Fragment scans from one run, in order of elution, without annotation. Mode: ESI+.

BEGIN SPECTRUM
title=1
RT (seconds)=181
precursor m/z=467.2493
#M/Z	intensity
93.9622	13
99.0504	13
110.0761	21
119.0843	13
120.0842	20
136.0800	13
138.0665	12
166.0891	18
182.0901	13
185.0950	22
187.0750	13
189.0927	12
191.1236	14
199.0694	31
217.0837	33
255.1448	14
273.0680	14
282.1792	14
297.1279	12
302.0926	12
313.1233	13
342.1896	13
344.1302	14
357.2163	18
380.2472	17
436.2656	14
437.1570	13
467.2473	100
END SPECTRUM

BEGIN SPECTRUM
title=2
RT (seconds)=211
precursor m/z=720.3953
#M/Z	intensity
90.0595	12
186.9939	13
187.0727	12
187.1162	12
193.0705	15
204.0991	12
226.1186	24
229.1344	12
244.0876	13
251.1504	12
297.1910	13
333.1312	13
370.2283	12
396.2229	20
397.2262	12
398.2196	14
442.2299	14
480.2133	14
483.2533	27
567.2917	18
584.3022	17
601.2801	13
648.2790	12
674.8235	12
703.2441	12
717.3354	15
717.4172	18
720.4001	100
END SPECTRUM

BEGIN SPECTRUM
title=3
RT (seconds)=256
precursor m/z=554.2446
#M/Z	intensity
86.1028	11
91.0428	8
110.0777	9
115.0921	9
124.0145	9
135.0862	10
148.0056	10
175.1166	12
199.0745	9
229.1578	17
246.1065	8
255.1568	9
263.1212	10
276.1370	8
280.1719	8
293.1555	9
294.1808	9
337.2502	14
355.2659	11
390.9727	8
429.2586	8
499.2978	9
518.2182	10
536.2368	26
539.2289	18
539.2613	8
548.2584	8
554.2435	100
END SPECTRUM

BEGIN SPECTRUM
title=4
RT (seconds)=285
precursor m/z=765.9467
#M/Z	intensity
99.0246	10
110.0709	13
126.0239	20
135.1216	11
148.0464	10
163.0405	11
260.1411	10
281.9152	11
292.1324	10
338.2565	15
352.6597	11
462.2659	100
463.2680	50
464.2845	13
465.2664	14
478.2490	11
480.2745	66
481.2797	17
498.2242	11
498.2875	77
499.2851	34
500.2930	12
501.3157	11
516.3024	78
517.2985	22
518.3083	15
538.2818	13
764.3030	13
END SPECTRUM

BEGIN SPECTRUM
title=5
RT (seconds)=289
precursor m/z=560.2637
#M/Z	intensity
110.0753	16
124.0393	11
127.0885	12
147.1291	13
166.8241	12
170.0628	11
171.0924	14
196.1830	13
239.1564	14
243.0919	12
292.2180	12
305.1933	11
312.2273	12
316.1878	13
337.2552	12
388.2903	12
389.1133	13
390.1570	13
429.3293	11
441.0856	12
442.2971	12
461.1987	11
497.2097	12
506.2931	13
509.2405	18
538.2252	11
540.2654	11
560.2661	100
END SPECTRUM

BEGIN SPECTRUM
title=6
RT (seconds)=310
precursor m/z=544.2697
#M/Z	intensity
77.9788	12
96.0742	10
105.0742	14
129.1031	11
149.0570	13
153.1005	13
163.1551	10
175.1252	10
191.1788	11
193.1517	12
200.8461	13
221.1001	12
225.1591	10
246.1199	11
255.2086	10
256.2035	10
283.1755	14
315.1918	11
344.1859	10
400.3013	12
429.3047	12
438.1972	12
452.2648	10
467.7104	10
488.2770	12
527.3145	10
542.2463	11
544.2689	100
END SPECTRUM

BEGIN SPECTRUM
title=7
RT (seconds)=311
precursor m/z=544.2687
#M/Z	intensity
120.0822	12
126.0242	13
127.0909	14
128.0248	12
159.0955	10
177.1038	11
197.1394	11
225.1265	16
225.1593	11
242.1477	12
243.2130	12
250.8768	11
251.2012	11
271.0456	15
302.1384	12
309.9207	14
316.1563	18
317.1786	10
359.1484	11
370.2269	12
413.3074	12
442.1888	13
464.2917	11
473.2211	12
490.3059	10
492.2581	11
542.2921	13
544.2694	100
END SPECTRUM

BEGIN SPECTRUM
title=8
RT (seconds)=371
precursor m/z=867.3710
#M/Z	intensity
55.0259	3
86.0992	4
173.9010	3
243.0912	5
267.1869	4
284.1657	4
284.8698	3
297.1788	5
337.3634	3
349.2079	3
398.8220	3
411.1991	3
437.1942	16
453.1052	3
453.1655	100
454.1671	35
455.1670	13
456.1633	8
456.2206	3
457.2741	3
489.9480	3
544.9128	3
552.0589	3
554.3030	4
582.9694	3
609.3076	3
634.8546	3
700.9252	3
END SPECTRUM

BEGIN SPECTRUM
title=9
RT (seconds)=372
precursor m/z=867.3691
#M/Z	intensity
86.0998	5
107.9684	5
189.1141	5
197.8564	4
200.0996	4
301.1841	4
337.9220	4
368.2143	5
379.2159	6
431.0471	4
437.1889	14
438.1928	9
452.3943	4
453.1647	100
453.2774	4
454.1683	29
454.2300	4
455.1638	12
456.1669	9
489.0285	5
490.3569	6
514.1895	4
564.8355	4
589.3264	4
591.0553	4
655.3009	4
741.6763	4
843.4068	4
END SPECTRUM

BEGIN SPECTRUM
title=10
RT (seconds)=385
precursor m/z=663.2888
#M/Z	intensity
91.0469	10
97.1075	11
98.9955	12
102.0721	14
104.1186	11
111.0848	10
155.0140	17
157.1107	11
176.1287	10
211.0389	11
218.8769	10
224.0358	10
228.0895	13
229.0441	13
234.9809	27
247.0874	10
270.1067	12
291.0139	13
301.1849	12
336.7947	13
337.2746	100
338.2809	25
356.2267	10
365.2684	10
383.0589	15
488.3779	12
529.1094	12
620.4733	11
END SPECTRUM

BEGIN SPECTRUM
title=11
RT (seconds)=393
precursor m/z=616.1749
#M/Z	intensity
97.0682	13
98.9869	11
132.0796	11
133.0941	13
137.1392	12
140.0681	10
142.1058	14
224.1306	11
256.8874	10
257.1073	13
291.1920	12
301.1293	10
307.1543	10
313.2771	13
322.1424	12
327.9662	13
334.9362	10
346.1497	11
387.1269	10
429.1841	14
439.2037	10
461.2077	36
473.1900	20
555.1716	11
557.1698	34
614.1695	22
614.2562	13
616.1708	100
END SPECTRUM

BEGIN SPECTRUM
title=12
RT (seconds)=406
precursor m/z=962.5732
#M/Z	intensity
86.1049	3
105.0149	3
155.0074	3
189.2211	3
195.8126	3
209.8580	3
216.0677	4
282.2787	6
313.2742	48
314.2738	13
314.3414	3
315.2815	3
393.2367	9
393.3089	3
436.2816	22
437.2836	7
437.3647	3
454.2929	100
455.2964	40
455.3638	4
456.2980	7
457.2937	3
476.2704	4
487.3078	3
498.2439	3
531.2547	3
772.1215	3
959.4789	3
END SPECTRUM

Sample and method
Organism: Mus musculus
Instrument: maXis
Sample: sex: female; extract: ethanol-water (9:1); health: healthy; genotype: germ free; method: extraction ethanol-water (9:1); C18 positive ESI
Title: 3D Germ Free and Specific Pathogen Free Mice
